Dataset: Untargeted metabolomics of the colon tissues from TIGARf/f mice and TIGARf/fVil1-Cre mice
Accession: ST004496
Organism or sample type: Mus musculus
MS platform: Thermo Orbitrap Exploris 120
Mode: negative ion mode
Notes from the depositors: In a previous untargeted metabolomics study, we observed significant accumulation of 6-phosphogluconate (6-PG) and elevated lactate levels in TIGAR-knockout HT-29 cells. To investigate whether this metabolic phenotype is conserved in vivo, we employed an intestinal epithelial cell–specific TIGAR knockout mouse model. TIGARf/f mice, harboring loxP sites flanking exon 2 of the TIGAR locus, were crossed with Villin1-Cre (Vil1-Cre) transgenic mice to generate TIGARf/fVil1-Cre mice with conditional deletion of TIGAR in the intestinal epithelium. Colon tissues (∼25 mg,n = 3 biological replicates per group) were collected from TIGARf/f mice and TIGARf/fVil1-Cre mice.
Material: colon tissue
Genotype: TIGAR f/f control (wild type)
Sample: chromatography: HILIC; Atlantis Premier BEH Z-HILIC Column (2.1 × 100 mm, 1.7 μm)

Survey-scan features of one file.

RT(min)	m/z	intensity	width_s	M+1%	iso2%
0.34	543.2962	1.8e7	1	34	7
0.34	489.2771	9.3e6	2	31	8
0.34	555.2857	4.3e6	1	31	-
0.34	473.2822	3.8e8	2	30	5
0.34	281.1581	9.9e7	2	16	5
0.34	374.2443	3.5e7	2	22	-
0.34	848.5344	1.2e7	1	56	18
0.34	558.2601	1.2e7	2	31	6
0.34	267.1425	5.3e6	2	-	-
0.35	205.1598	1.4e7	2	18	-
0.35	233.1547	8.7e6	2	22	-
0.35	202.0787	7.2e6	1	-	-
0.35	865.5020	4.6e6	2	62	-
0.35	515.3377	1.1e7	2	31	-
0.35	501.3584	4.0e6	2	37	-
0.36	221.1547	3.1e7	2	18	-
0.36	517.3534	2.1e7	2	35	-
0.36	333.2800	8.4e6	2	26	-
0.36	357.2793	7.0e6	2	-	-
0.36	363.2511	5.5e6	6	36	-
0.36	331.2643	1.3e8	2	23	3
0.36	283.2642	5.5e7	3	20	5
0.36	307.2642	3.8e7	3	25	-
0.36	309.2799	2.0e7	3	20	-
0.36	339.1993	1.3e7	3	23	-
0.36	359.2949	5.8e6	2	35	-
0.36	355.2636	5.7e6	2	-	-
0.36	457.3319	5.3e6	2	31	-
0.36	482.2869	4.2e6	2	34	-
0.36	459.3475	4.1e6	5	-	-
0.36	295.2642	3.9e6	3	-	-
0.36	739.5882	3.8e6	2	-	-
0.36	441.3006	3.7e6	3	-	-
0.37	305.2486	2.1e8	3	23	-
0.37	329.2486	7.8e7	3	26	-
0.37	519.3690	1.2e7	4	33	-
0.37	223.0284	7.3e6	2	-	-
0.37	412.2102	5.7e6	1	-	-
0.37	360.0573	4.0e6	1	-	-
0.37	281.2486	7.2e8	4	19	4
0.37	327.2330	2.3e8	4	24	3
0.37	269.2486	6.6e6	4	26	-
0.38	303.2330	7.4e8	4	22	2
0.38	325.1844	3.1e7	3	20	6
0.38	259.2431	1.1e7	3	-	-
0.38	155.0269	5.6e6	1	-	-
0.38	203.0822	4.3e6	2	-	-
0.38	265.1479	3.0e7	2	15	-
0.38	201.0710	5.6e6	3	-	-
0.39	311.1687	2.6e7	3	19	4
0.39	284.2464	5.6e6	3	-	-
0.39	237.1496	5.0e6	2	-	-
0.39	249.1496	4.0e6	4	-	-
0.39	279.2330	7.6e8	4	19	2
0.39	255.2330	4.7e8	3	19	1
0.39	277.2173	5.2e7	3	18	9
0.39	297.1132	4.1e7	2	20	-
0.39	202.0788	2.4e7	4	-	-
0.39	301.2173	2.0e7	3	29	24
0.39	309.2071	1.9e7	2	23	-
0.39	203.0866	1.3e7	2	-	-
0.39	267.2330	1.1e7	3	19	-
0.39	291.1967	6.7e6	2	31	-
0.39	241.0870	2.0e7	2	15	-
0.39	297.1531	1.5e7	3	20	-
0.39	605.3120	7.1e6	2	-	-
0.40	291.0367	8.3e6	1	-	-
0.40	361.2354	5.6e6	5	-	-
0.40	307.1915	2.2e8	2	19	1
0.40	253.2173	1.2e8	3	17	-
0.40	289.1809	6.9e7	2	20	-
0.40	241.2173	1.6e7	3	16	-
0.40	410.2366	5.9e6	2	26	-
0.40	392.1684	4.5e6	2	-	-
0.40	251.2017	3.9e6	2	-	-
0.41	227.2017	4.3e7	2	18	-
0.41	305.1758	1.7e7	2	20	-
0.41	245.1911	8.8e6	2	24	-
0.41	321.2436	7.6e6	3	15	-
0.41	287.1652	7.5e6	2	22	-
0.41	213.1860	5.1e6	3	-	-
0.41	385.2355	4.7e6	6	-	-
0.41	337.2360	4.0e6	4	31	-
0.41	237.1860	3.8e6	2	22	-
0.41	319.2279	2.1e7	3	19	-
0.41	171.1390	1.1e7	1	15	-
0.41	225.1860	8.7e6	2	18	-
0.41	296.2311	4.3e6	3	-	-
0.42	223.1703	8.3e6	2	13	-
0.42	299.2592	7.2e6	3	19	-
0.42	275.0054	6.5e6	2	-	-
0.42	144.0455	4.3e6	1	-	-
0.43	199.1703	1.6e7	2	14	-
0.43	297.2435	1.6e7	4	21	-
0.43	377.0695	7.8e7	2	22	5
0.43	295.2279	1.5e7	3	-	-
0.43	269.2122	1.0e7	3	18	-
0.43	293.2122	4.8e6	3	-	-
0.43	313.1082	4.1e6	2	18	-
0.44	453.3007	2.9e7	3	30	-
0.44	271.2279	1.8e7	3	15	-
0.44	375.2899	3.8e7	3	30	3
0.44	279.1966	1.6e7	3	18	-
0.44	185.1547	9.4e6	2	14	-
0.44	281.2123	6.6e6	2	21	-
0.44	197.1547	4.2e6	2	17	-
0.44	249.1531	3.9e6	2	21	-
0.45	249.1496	4.9e6	2	-	-
0.45	433.3320	4.0e6	4	30	-
0.46	455.3163	8.9e7	4	32	5
0.46	241.0731	1.8e7	2	13	-
0.46	171.1391	1.2e7	1	11	-
0.46	291.0003	6.7e6	2	11	11
0.47	214.1449	7.3e6	3	14	-
0.47	321.0439	1.4e8	2	16	5
0.47	337.0388	2.7e7	2	16	4
0.47	118.9926	8.4e6	1	-	-
0.47	313.2385	8.1e6	3	19	-
0.47	328.2130	7.9e6	3	20	-
0.47	323.1864	6.5e6	4	19	-
0.47	469.2957	6.1e6	4	-	-
0.47	131.0714	4.6e6	2	9	-
0.48	236.1054	4.6e6	2	16	-
0.48	329.1065	3.8e6	2	15	-
0.48	457.3320	4.5e7	3	31	5
0.48	305.1759	1.4e7	2	19	-
0.48	293.1759	1.1e7	2	21	-
0.48	311.2229	1.2e7	3	24	-
0.49	157.1234	5.1e7	2	10	-
0.49	333.2072	4.1e7	2	22	2
0.49	265.1445	3.0e7	2	15	-
0.49	414.2129	8.5e6	2	24	-
0.49	239.1653	4.1e6	2	15	-
0.49	351.2171	3.0e7	3	23	2
0.50	582.3778	5.0e7	2	31	7
0.50	580.3622	2.7e7	4	29	-
0.50	389.2692	2.5e7	2	24	-
0.50	528.2731	1.3e7	2	22	-
0.50	473.3270	1.3e7	3	30	-
0.50	143.1078	1.0e7	1	-	-
0.50	230.0129	5.3e6	1	-	-
0.50	508.3407	4.8e6	2	27	-
0.50	602.3463	4.5e6	2	38	-
0.50	269.1395	4.3e6	2	-	-
0.50	213.1496	3.7e6	2	-	-
0.51	554.3463	2.3e8	3	28	5
0.51	483.2726	3.1e7	2	25	4
0.51	578.3463	2.2e7	3	26	-
0.51	471.3113	2.1e7	3	33	5
0.51	537.3309	1.6e7	3	27	-
0.51	509.2884	1.2e7	2	22	4
0.51	507.2727	1.0e7	2	31	-
0.51	555.2728	7.7e6	2	35	-
0.51	531.2727	6.9e6	2	29	-
0.51	285.2072	5.0e6	2	-	-
0.51	506.3251	3.7e6	3	28	-
0.51	335.2229	3.7e6	4	33	-
0.51	480.3093	4.0e7	3	25	4
0.51	886.6176	3.9e7	1	52	18
0.51	436.2830	3.2e7	2	20	5
0.51	329.2334	2.7e7	2	22	-
0.51	462.2987	2.1e7	2	22	-
0.51	353.2327	1.4e7	2	24	-
0.51	327.2178	1.2e7	2	22	-
0.51	315.1967	1.2e7	1	25	-
0.51	209.1547	1.0e7	1	-	-
0.51	293.0160	6.8e6	1	-	-
0.51	253.1445	6.0e6	1	-	-
0.51	233.1183	5.5e6	1	-	-
0.51	464.3144	5.3e6	2	24	-
0.51	552.3306	5.1e6	3	-	-
0.51	914.6491	5.1e6	1	66	19
0.51	254.0129	4.9e6	1	-	-
0.51	460.2830	4.5e6	2	25	-
0.51	540.3306	4.4e6	4	31	-
0.51	355.2484	3.8e6	2	28	-
0.51	910.6178	3.8e6	1	46	-
0.52	391.2848	5.9e8	2	26	3
0.52	452.2779	4.8e7	2	25	3
0.52	478.2936	4.3e7	2	26	-
0.52	331.2491	3.7e7	1	22	-
0.52	783.5780	3.3e7	1	68	16
0.52	500.2780	2.6e7	2	31	3
0.52	476.2780	1.3e7	2	30	-
0.52	202.0788	1.2e7	2	16	-
0.52	242.1762	1.1e7	1	15	-
0.52	524.2990	1.1e7	2	21	14
0.52	385.2227	9.6e6	1	20	-
0.52	285.1261	9.3e6	1	-	-
0.52	524.2785	9.2e6	2	32	-
0.52	369.2277	8.7e6	2	22	-
0.52	221.0819	8.1e6	1	-	-
0.52	203.0866	6.7e6	2	-	-
0.52	450.2622	4.6e6	2	27	-
0.52	405.2642	4.3e6	2	30	-
0.52	257.1759	4.3e6	1	20	-
0.52	557.3206	4.1e6	5	20	-
0.52	526.3151	3.8e6	2	26	74
0.52	371.2070	3.7e6	1	-	-
0.52	599.3203	5.5e6	2	27	-
0.52	619.2886	4.9e6	2	31	-
0.53	353.0331	5.3e6	3	18	8
0.53	172.9914	4.3e7	2	6	4
0.53	188.0387	1.8e7	1	7	-
0.57	112.9856	4.7e6	2	-	-
0.57	109.0295	5.2e6	1	-	-
0.58	188.9863	1.9e8	2	6	4
0.58	109.0295	1.2e7	1	8	-
0.62	211.1340	4.9e6	11	16	-
0.67	247.0282	7.4e6	5	10	4
0.71	137.0244	3.8e6	2	6	-
0.75	111.0200	3.9e6	1	-	-
0.78	111.0200	6.4e7	2	-	-
0.81	111.0200	5.9e7	2	5	1
0.81	188.0023	1.4e7	2	7	5
0.82	111.0200	5.4e7	4	-	-
0.86	149.0608	2.2e7	6	10	1
0.92	407.2799	1.3e7	32	27	4
0.94	149.0608	2.0e7	5	10	1
1.02	261.0075	4.3e6	3	10	5
1.03	139.0765	3.7e6	5	10	-
1.04	184.0696	4.8e6	4	-	-
1.05	183.0662	4.6e7	6	-	-
1.12	134.0473	1.9e7	2	6	-
1.14	134.0472	1.8e7	3	-	-
1.28	147.0299	5.3e6	5	-	-
1.30	126.9050	4.8e6	1	-	-
1.31	135.0313	1.4e7	1	4	-
1.32	126.9051	7.9e6	2	-	-
1.32	200.0565	9.4e6	9	-	-
1.35	243.0622	6.3e7	9	10	1
1.35	306.0580	8.4e6	8	11	3
1.35	279.0390	6.5e6	9	-	-
1.35	194.0129	4.5e6	9	6	5
1.39	135.0313	6.9e7	2	6	-
1.42	135.0313	6.4e7	2	-	-
1.42	293.0518	7.5e6	7	-	-
1.51	87.0452	4.7e6	2	5	-
1.53	87.0451	4.0e6	3	-	-
1.55	146.9660	6.6e6	6	-	-
1.56	209.9490	2.7e7	3	0	14
1.56	243.8993	1.4e7	3	-	-
1.56	198.9043	8.5e6	3	0	2
1.56	244.8972	7.1e6	3	4	3
1.56	245.8948	5.4e6	3	-	-
1.71	151.0262	4.5e7	2	5	-
1.74	325.0416	4.4e6	8	12	1
1.74	180.0336	4.3e6	1	-	-
1.74	152.0295	3.7e6	2	-	-
1.75	180.0336	5.5e6	3	6	4
1.78	163.0183	1.5e7	5	5	-
1.78	136.0074	1.2e7	2	-	-
1.79	136.0074	1.3e7	1	4	5
1.81	180.0336	4.6e6	2	-	-
1.83	151.0261	7.2e7	9	6	-
1.83	108.0204	4.0e6	2	5	-
1.83	136.0074	1.2e7	2	-	-
1.84	108.0204	3.7e6	1	6	-
1.88	87.0088	4.6e6	1	-	-
1.88	87.0087	5.0e6	1	-	-
1.89	87.0088	5.2e6	1	-	-
1.90	87.0087	5.8e6	5	4	-
1.95	267.0735	4.5e7	8	11	1
2.06	103.0401	3.7e6	1	-	-
2.08	103.0401	4.5e6	1	6	-
2.11	103.0401	5.8e6	3	-	-
2.12	164.0717	1.8e7	5	-	-
2.13	103.0401	5.5e6	4	-	-
2.17	130.0874	1.2e7	1	-	-
2.20	73.0295	4.7e6	3	-	-
2.20	130.0874	3.0e7	2	0	-
2.24	130.0874	1.3e8	3	-	-
2.25	335.1156	3.4e7	2	13	2
2.25	334.1192	9.2e6	2	14	49
2.25	103.0401	3.9e6	3	6	-
2.25	89.0244	4.3e6	1	-	-
2.25	283.1639	1.1e7	3	13	-
2.25	294.1559	7.1e6	4	14	-
2.26	364.2811	1.2e7	3	19	-
2.27	130.0874	1.3e8	3	7	-
2.27	163.0612	6.1e6	5	8	-
2.27	89.0244	5.1e6	3	5	-
2.27	212.0904	6.7e6	4	-	-
2.30	130.0874	6.5e7	1	-	-
2.31	132.0125	1.1e7	1	-	-
2.34	132.0125	1.5e7	2	4	5
2.34	287.0142	3.7e6	2	8	8
2.34	442.1385	3.7e6	2	16	3
2.36	166.0179	5.6e7	2	4	4
2.46	254.9816	1.0e7	4	7	4
2.46	203.0826	8.9e6	6	-	-
2.47	130.0874	2.4e7	4	7	-
2.48	129.0194	1.0e7	2	-	-
2.55	191.0197	8.9e6	6	7	2
2.56	129.0194	2.5e7	4	5	1
2.59	153.9981	5.6e6	2	4	-
2.60	106.9809	4.0e6	5	3	-
2.61	152.0023	1.2e8	5	3	1
2.61	222.0983	5.8e6	5	8	2
2.62	153.0056	3.8e6	2	1	-
2.65	148.0438	6.4e6	6	6	5
2.66	229.1445	1.1e7	4	12	1
2.66	89.0244	6.5e6	1	-	-
2.67	218.1034	4.7e6	1	-	-
2.68	89.0244	2.6e7	1	-	-
2.69	249.0787	4.9e6	2	8	1
2.69	201.0380	4.2e6	1	-	-
2.70	103.0401	5.8e6	2	-	-
2.71	89.0244	3.1e8	2	-	-
2.72	89.0244	3.8e8	1	-	-
2.73	87.0088	3.8e6	5	-	-
2.74	187.0419	1.9e8	6	7	1
2.74	186.0456	5.1e7	6	-	-
2.75	89.0244	5.1e8	2	3	1
2.76	90.0277	1.8e7	2	-	-
2.76	89.0244	4.9e8	1	3	1
2.76	218.1034	1.8e7	3	10	1
2.76	188.0453	1.1e7	2	-	-
2.76	201.0381	1.1e7	5	8	-
2.76	221.0123	5.6e6	4	-	-
2.76	201.0576	5.6e6	7	9	-
2.77	89.0244	4.8e8	2	0	-
2.77	103.0401	9.4e6	5	4	-
2.77	88.0404	4.5e6	5	10	-
2.79	89.0244	3.3e8	2	0	-
2.79	90.0279	7.9e6	1	-	-
2.80	103.0401	3.8e6	3	-	-
2.83	89.0244	7.4e7	1	-	-
2.84	89.0244	7.1e7	2	-	-
2.85	103.0401	5.1e6	2	-	-
2.86	201.0576	4.4e6	3	9	1
2.87	103.0401	7.4e6	2	5	-
2.87	73.0295	4.6e6	2	4	-
2.89	309.1126	4.1e6	2	12	4
2.90	89.0244	4.0e7	3	-	-
2.95	116.0717	8.4e6	1	6	-
2.95	89.0244	2.6e7	1	-	-
2.96	89.0244	2.5e7	2	-	-
2.96	116.0717	1.9e7	2	-	-
2.98	139.9846	3.8e6	1	-	-
3.00	89.0244	2.2e7	4	-	-
3.01	116.0717	3.0e7	5	6	1
3.04	139.9846	6.1e6	4	2	9
3.05	189.0404	1.4e7	1	2	-
3.06	116.0717	1.7e7	2	-	-
3.06	206.0458	9.2e6	3	11	1
3.06	129.0194	8.0e6	2	5	1
3.07	189.0404	3.3e7	2	8	1
3.07	129.0194	8.3e6	1	5	-
3.09	87.0451	1.3e7	2	3	-
3.11	114.0560	1.5e7	1	-	-
3.11	103.0401	3.8e6	1	-	-
3.13	103.0401	7.5e6	2	4	1
3.14	116.0717	3.9e6	9	-	-
3.18	89.0244	1.3e7	2	4	-
3.19	114.0561	2.5e7	3	0	-
3.19	165.0339	4.0e6	3	-	-
3.20	89.0244	1.3e7	1	-	-
3.23	187.0419	9.3e6	1	6	2
3.23	165.0339	4.9e6	4	-	-
3.23	89.0244	1.3e7	4	3	-
3.23	189.0404	1.3e7	3	8	1
3.23	129.0194	4.0e6	4	-	-
3.26	180.0666	1.6e7	6	8	-
3.29	92.9280	3.9e6	1	-	-
3.29	308.9376	3.8e6	2	13	59
3.29	285.0616	3.1e7	2	13	1
3.29	481.2077	5.9e6	2	26	4
3.30	254.0340	2.4e7	2	7	5
3.30	94.9251	4.7e6	1	-	-
3.30	217.0484	1.5e7	2	6	34
3.30	350.1087	5.9e6	2	12	-
3.30	181.0719	5.9e6	2	7	-
3.30	167.8344	4.9e6	1	4	3
3.30	226.9964	4.5e6	4	-	-
3.30	467.1920	4.1e6	3	27	4
3.31	308.0776	1.0e7	3	16	2
3.31	92.9280	9.8e6	1	-	-
3.31	285.0455	6.5e6	3	5	4
3.31	128.0353	4.8e6	1	-	-
3.32	163.8403	1.7e7	4	-	-
3.32	165.8373	1.6e7	4	-	-
3.32	215.0328	1.0e7	3	6	33
3.32	162.8424	1.0e7	5	-	-
3.32	164.8395	9.5e6	3	-	-
3.32	94.9251	6.9e6	4	-	-
3.32	167.8344	5.1e6	2	-	-
3.32	80.9652	1.3e7	2	-	-
3.32	276.9316	3.7e6	10	-	-
3.34	80.9652	1.3e7	4	-	-
3.34	128.0354	2.0e7	1	-	-
3.36	89.0244	1.8e7	3	-	-
3.36	217.0830	7.5e6	3	10	-
3.36	92.9280	6.6e6	1	-	-
3.38	89.0244	2.0e7	1	-	-
3.39	128.0354	1.2e7	1	-	-
3.40	89.0244	2.5e7	1	3	-
3.41	94.9251	4.6e6	2	-	-
3.42	128.0354	2.2e7	4	6	-
3.43	89.0244	2.6e7	2	-	-
